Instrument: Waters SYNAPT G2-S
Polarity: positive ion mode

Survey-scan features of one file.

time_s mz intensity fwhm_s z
27 600.468 4.4e2 29 -
27 226.144 3.9e2 24 -
31 789.634 8.2e2 52 -
31 519.141 5.8e2 29 -
31 120.102 5.3e2 41 -
31 298.345 4.4e2 42 -
31 184.170 4.0e2 20 -
31 678.476 3.5e2 29 -
35 170.138 5.5e2 44 -
35 271.149 5.0e2 32 -
35 549.486 5.0e2 25 -
35 591.384 4.4e2 29 -
35 331.152 4.4e2 20 -
35 264.194 3.0e2 32 -
39 280.191 6.7e2 29 -
39 836.251 6.7e2 41 -
39 813.638 5.7e2 36 -
39 751.567 4.4e2 32 -
39 503.332 4.2e2 29 -
39 320.296 4.0e2 44 -
39 353.219 3.8e2 44 -
39 301.076 3.6e2 32 -
39 747.552 3.6e2 17 -
43 762.203 7.7e2 44 -
43 233.163 5.4e2 36 -
43 833.688 4.1e2 22 -
43 141.913 4.1e2 41 -
43 322.133 3.9e2 25 -
43 753.236 3.2e2 45 -
47 763.224 8.0e2 45 -
47 802.636 5.1e2 29 -
47 813.600 4.8e2 29 -
47 731.528 4.7e2 32 -
47 640.582 4.6e2 52 -
47 251.047 4.4e2 20 -
52 262.757 6.6e2 44 -
52 369.427 4.5e2 49 -
52 129.102 3.2e2 45 -
52 828.659 3.1e2 29 -
55 815.658 7.6e2 24 -
